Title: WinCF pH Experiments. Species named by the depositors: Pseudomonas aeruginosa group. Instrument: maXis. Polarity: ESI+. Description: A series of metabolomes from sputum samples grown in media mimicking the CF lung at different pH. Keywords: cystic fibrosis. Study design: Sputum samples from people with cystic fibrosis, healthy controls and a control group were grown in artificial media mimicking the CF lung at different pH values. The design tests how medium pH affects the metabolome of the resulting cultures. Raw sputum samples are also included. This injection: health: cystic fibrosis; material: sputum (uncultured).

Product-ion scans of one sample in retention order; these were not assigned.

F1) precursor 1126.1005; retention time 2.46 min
<pre>
  205.0978;100
  188.0726;55
  206.0969;18
  189.0758;16
  921.9990;15
  560.6042;11
  146.0596;11
  869.5500;10
  944.0345;10
  879.3607;10
  922.2115;10
  944.9692;9
  988.4399;7
  689.2711;7
  583.3032;7
  1004.5224;7
  976.2722;7
  729.8051;6
  944.8654;6
  416.2648;6
  792.2626;6
  203.0597;6
</pre>

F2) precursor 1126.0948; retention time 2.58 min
<pre>
  205.0969;100
  188.0728;97
  922.0046;56
  206.1020;23
  189.0765;17
  923.0168;12
  146.0627;11
  618.1592;10
  118.0663;10
  748.8737;10
  119.9704;9
  227.0815;9
  190.0715;9
  808.9447;9
  170.0680;9
  160.0780;8
  203.0512;8
  218.0949;8
  383.1942;8
  938.1075;8
  105.1298;8
  748.9280;8
</pre>

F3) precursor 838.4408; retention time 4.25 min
<pre>
  838.4433;100
  183.1474;15
  110.0783;11
  120.0829;10
  574.2506;10
  315.1416;9
  744.2841;9
  566.2049;9
  312.1743;8
  407.7154;8
  549.3282;8
  722.8997;8
  573.8600;8
  86.0968;8
  602.3428;8
  491.7570;8
  168.1241;8
  685.8832;8
  364.1480;8
  667.3314;8
  147.1054;8
  503.2937;8
</pre>

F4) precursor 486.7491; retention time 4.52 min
<pre>
  120.0809;100
  86.0945;71
  256.1679;67
  415.1813;67
  129.1028;57
  229.1185;54
  388.1014;53
  253.1920;50
  225.1899;49
  201.1226;48
  231.0620;48
  273.0727;48
  185.1358;44
  232.0599;44
  246.9305;44
  245.1874;43
  341.2627;42
  459.2134;40
  277.9836;39
  297.9948;38
  436.7565;38
  87.1003;37
</pre>

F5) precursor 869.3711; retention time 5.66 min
<pre>
  437.1941;100
  453.1698;29
  603.3780;18
  169.1000;17
  386.1106;16
  670.6482;15
  438.1958;15
  313.1337;15
  683.3300;15
  167.0641;14
  410.9089;14
  717.3366;14
  350.1296;14
  209.8633;13
  577.3133;13
  190.0552;13
  175.0871;13
  626.3663;13
  130.0907;12
  611.1077;12
  311.1985;12
  551.3198;11
</pre>

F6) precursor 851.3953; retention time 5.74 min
<pre>
  437.1930;100
  438.1951;24
  785.4628;15
  808.0068;10
  86.0932;10
  129.1105;10
  605.8363;10
  246.0974;9
  552.5851;9
  521.8347;9
  294.9387;9
  333.1742;9
  486.2450;9
  133.0365;8
  203.0995;8
  345.1704;8
  447.8814;8
  537.1555;8
  630.0628;8
  187.1125;8
  437.2598;8
  511.3035;8
</pre>

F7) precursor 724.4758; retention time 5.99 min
<pre>
  437.1918;100
  438.1931;27
  323.0421;14
  167.1410;12
  563.1015;12
  129.0995;11
  681.0657;11
  95.0811;11
  216.9512;11
  119.0793;11
  270.1487;11
  192.1159;11
  547.1825;11
  409.7247;11
  226.0898;10
  697.3210;10
  291.2292;10
  301.1327;10
  637.4086;10
  165.0454;10
  420.1430;10
  143.9854;10
</pre>

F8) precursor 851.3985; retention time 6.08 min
<pre>
  437.1947;100
  438.1978;27
  439.2040;14
  289.0893;6
  147.8320;5
  345.9722;5
  808.0007;5
  463.3464;5
  411.6826;5
  649.0999;5
  312.9892;4
  348.1348;4
  187.0716;4
  455.1929;4
  296.6822;4
  437.1059;4
  125.0637;4
  388.1089;4
  475.3050;4
  556.9814;4
  389.1905;4
  591.3580;4
</pre>

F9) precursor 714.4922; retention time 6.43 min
<pre>
  282.2797;100
  437.1927;85
  283.2835;47
  215.1397;29
  284.2946;20
  119.0858;16
  300.2885;14
  519.3406;13
  378.2749;13
  183.1555;13
  252.2724;13
  341.1969;13
  438.1945;13
  550.5915;13
  612.1592;12
  249.1723;11
  184.0713;10
  306.8547;10
  324.6697;10
  209.1150;10
  281.1946;10
  293.1661;10
</pre>

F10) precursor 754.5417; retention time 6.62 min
<pre>
  754.5427;100
  437.1958;33
  184.0763;32
  91.0523;29
  339.2900;20
  566.3344;20
  268.2278;18
  577.0981;18
  253.0911;17
  467.3571;17
  346.9269;16
  113.1338;16
  260.2009;16
  147.1151;16
  538.7297;15
  200.1291;15
  214.1467;15
  292.9484;15
  264.2667;15
  495.3610;15
  317.3334;14
  438.1979;14
</pre>

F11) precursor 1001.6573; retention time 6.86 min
<pre>
  522.3569;100
  523.3604;38
  340.3007;28
  184.0739;26
  480.3069;22
  339.2955;17
  524.3518;17
  544.3415;15
  419.2590;14
  185.0785;14
  138.0979;13
  504.3475;12
  338.8033;12
  104.1049;12
  334.8741;11
  396.1622;10
  570.4173;10
  722.1298;10
  462.2984;9
  596.2693;9
  438.2700;9
  502.3618;9
</pre>

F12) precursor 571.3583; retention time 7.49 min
<pre>
  301.1415;100
  149.0242;84
  293.1737;57
  205.0856;51
  279.1583;30
  302.1421;23
  293.2100;15
  291.2324;14
  260.0768;13
  291.1946;13
  325.3292;11
  513.2919;11
  295.1864;11
  89.0602;10
  321.2333;10
  237.8172;10
  253.2175;10
  177.1155;10
  133.0925;9
  292.1255;9
  498.2583;9
  205.1166;9
</pre>

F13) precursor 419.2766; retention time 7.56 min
<pre>
  419.2782;100
  205.0446;14
  132.0957;12
  101.0729;10
  111.0838;10
  144.0928;10
  195.0975;10
  180.0294;10
  184.0717;10
  239.1679;10
  135.0247;10
  251.1939;9
  194.1048;9
  217.1591;9
  255.1030;9
  315.3004;9
  293.1341;9
  315.1973;9
  339.2285;9
  89.0602;9
  141.9911;9
  142.9592;9
</pre>

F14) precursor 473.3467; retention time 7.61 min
<pre>
  473.3455;100
  140.0883;7
  118.0857;7
  148.0858;7
  258.2942;7
  285.1383;6
  86.0913;6
  218.1504;6
  455.2225;6
  136.0754;6
  262.0809;6
  331.2320;6
  301.1395;6
  437.2512;6
  471.2614;6
  281.1412;5
  242.1096;5
  251.1561;5
  337.2757;5
  135.0802;5
  347.1711;5
  223.1018;5
</pre>

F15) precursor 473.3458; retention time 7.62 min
<pre>
  473.3430;100
  188.0871;9
  260.7312;9
  155.0330;8
  385.6887;7
  227.0833;7
  275.0421;7
  305.1580;7
  263.1667;7
  233.1259;6
  191.1803;6
  197.1493;6
  218.1593;6
  238.1515;6
  330.1802;6
  161.0680;6
  173.0701;6
  430.0158;6
  121.0615;6
  120.1381;6
  270.1422;5
  225.0807;5
</pre>

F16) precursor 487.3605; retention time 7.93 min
<pre>
  487.3615;100
  225.0778;19
  207.0648;18
  141.0689;16
  371.2571;15
  215.0757;12
  73.9375;12
  179.0715;12
  198.0826;12
  143.9878;11
  465.4155;11
  161.0571;11
  122.0961;11
  95.0577;10
  355.0789;10
  175.0948;10
  280.2921;10
  308.2248;10
  454.3028;10
  149.1328;10
  277.2487;10
  246.1161;10
</pre>

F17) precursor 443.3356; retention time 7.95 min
<pre>
  443.3336;100
  151.0739;10
  243.1798;10
  395.0439;10
  137.0605;10
  81.0688;9
  145.1088;9
  173.1356;9
  132.0981;9
  217.0568;9
  238.9960;9
  314.0453;9
  99.9569;8
  111.0797;8
  185.0733;8
  254.2594;8
  321.2513;8
  111.1195;8
  118.0837;8
  401.3588;8
  93.0740;8
  231.2239;8
</pre>

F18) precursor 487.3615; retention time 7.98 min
<pre>
  487.3642;100
  192.8249;12
  163.0800;12
  86.0951;12
  378.1952;12
  110.0638;12
  165.0294;12
  306.1764;11
  447.2047;11
  189.0946;11
  225.0778;11
  226.2156;11
  296.2935;10
  308.1727;10
  339.1369;10
  201.0904;10
  291.1651;10
  321.2585;10
  132.1028;9
  308.2285;9
  131.0880;9
  313.1724;9
</pre>

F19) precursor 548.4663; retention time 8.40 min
<pre>
  548.4653;100
  270.2806;80
  545.4048;56
  219.1747;41
  184.0754;25
  133.0616;24
  119.0876;22
  271.2818;21
  226.0030;19
  546.4081;18
  184.1116;16
  221.1967;16
  267.1380;15
  131.0650;14
  226.1524;14
  88.0817;14
  167.1512;14
  219.1026;14
  243.8726;14
  270.3250;14
  233.1561;13
  264.1345;13
</pre>

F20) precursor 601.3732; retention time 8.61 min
<pre>
  323.1839;100
  267.1222;85
  415.1769;45
  527.3071;41
  323.2387;38
  107.0511;32
  335.2229;31
  219.1751;29
  268.1265;27
  286.3115;27
  416.1839;25
  471.2423;23
  179.0945;18
  266.2553;18
  285.1416;18
  302.2491;18
  260.0865;18
  319.2617;18
  335.2747;18
  343.2195;18
  544.3871;18
  258.2816;17
</pre>

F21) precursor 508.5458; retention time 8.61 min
<pre>
  508.5432;100
  138.0607;14
  202.1261;14
  248.1322;12
  200.1300;11
  438.2886;11
  183.0990;10
  153.1233;9
  197.0818;9
  284.2921;9
  88.0762;9
  177.0970;8
  147.0452;7
  180.0722;7
  270.2369;7
  123.0865;7
  238.1478;7
  161.0629;7
  382.2234;7
  151.0176;7
  133.0869;6
  348.2313;6
</pre>

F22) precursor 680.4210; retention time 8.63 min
<pre>
  680.4214;100
  637.3104;8
  184.0721;8
  581.2426;7
  264.2696;6
  286.3141;5
  525.1817;5
  324.1850;4
  393.0889;4
  639.3051;4
  677.4882;4
  582.2463;4
  163.1457;4
  385.2474;4
  86.0968;3
  604.7892;3
  649.3022;3
  221.1819;3
  377.2713;3
  479.3262;3
  678.4119;3
  434.6612;3
</pre>

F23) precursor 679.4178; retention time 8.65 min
<pre>
  679.4179;100
  581.2444;21
  637.3033;13
  582.2416;11
  184.0743;10
  267.1272;9
  324.1929;5
  677.4033;5
  638.3084;5
  119.0945;5
  491.1751;5
  148.0858;4
  271.1296;4
  619.3458;4
  676.4114;4
  273.1332;4
  379.2882;4
  258.2846;4
  365.2946;4
  525.1930;4
  336.2579;4
  227.2150;3
</pre>

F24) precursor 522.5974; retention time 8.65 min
<pre>
  522.5975;100
  348.3737;7
  270.3173;6
  366.3781;6
  184.0717;5
  272.3158;5
  123.1217;4
  131.0833;4
  423.2860;4
  170.0731;4
  228.0307;4
  147.1174;4
  462.0293;4
  264.1348;4
  279.1184;4
  224.0886;4
  520.3409;4
  427.3281;3
  458.1323;3
  127.0590;3
  155.1815;3
  209.1121;3
</pre>

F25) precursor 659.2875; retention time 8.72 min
<pre>
  659.2865;100
  267.1231;43
  583.2495;32
  168.0599;28
  323.1861;28
  264.2675;27
  582.2582;25
  335.2149;23
  184.0738;20
  223.0991;19
  144.0738;19
  117.0911;19
  323.2193;18
  580.6040;18
  127.1510;17
  352.3276;17
  345.1632;17
  119.0708;17
  225.0719;17
  204.0904;16
  433.2043;16
  197.0463;16
</pre>

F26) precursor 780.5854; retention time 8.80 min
<pre>
  184.0732;100
  389.3056;26
  385.2702;14
  466.5298;8
  337.1443;7
  185.0783;7
  335.3291;7
  297.0980;7
  337.2768;6
  591.5468;6
  101.0749;6
  418.3081;6
  640.5714;6
  386.2851;6
  119.0858;6
  279.0870;6
  77.0375;5
  390.3163;5
  233.0894;5
  244.1273;5
  721.4465;5
  121.1052;5
</pre>

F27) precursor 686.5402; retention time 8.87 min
<pre>
  184.0741;100
  241.0675;18
  85.1036;14
  177.1112;14
  185.0814;13
  373.2703;12
  607.4372;12
  89.0583;11
  684.4363;11
  281.1678;11
  125.0046;10
  281.0912;10
  377.2640;10
  548.4803;10
  257.1357;10
  296.1276;10
  418.3021;10
  364.3415;9
  537.4656;9
  240.0539;9
  377.3021;9
  132.1016;9
</pre>

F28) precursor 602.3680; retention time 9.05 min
<pre>
  602.3665;100
  292.1548;40
  543.3501;33
  228.1404;25
  542.3423;22
  274.1458;20
  246.1472;19
  201.1272;15
  482.3326;14
  293.1520;14
  236.2626;13
  224.2376;12
  430.2220;12
  333.2618;11
  294.1621;10
  149.1255;10
  486.3020;10
  229.1264;10
  247.1351;10
  374.9278;10
  295.1641;10
  243.1377;9
</pre>

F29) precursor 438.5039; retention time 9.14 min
<pre>
  438.5039;100
  242.2789;10
  172.1403;8
  161.0949;8
  309.2410;8
  89.0602;7
  107.0893;7
  148.0882;7
  165.0913;7
  140.1189;7
  156.1363;7
  253.1921;7
  109.1044;7
  238.2311;6
  127.1060;6
  377.3485;6
  387.3376;6
  131.0833;6
  161.1511;6
  166.9919;6
  124.0875;6
  235.1637;6
</pre>

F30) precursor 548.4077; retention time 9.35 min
<pre>
  376.3953;100
  394.4045;27
  155.0081;25
  225.0769;22
  548.4069;22
  377.3984;20
  395.4084;20
  437.2112;16
  489.3168;14
  139.0745;14
  474.3774;13
  530.3964;13
  226.0810;13
  109.1003;12
  207.0700;11
  490.3181;10
  509.5339;10
  167.0734;10
  475.3675;10
  520.6636;10
  236.1433;9
  161.0642;9
</pre>
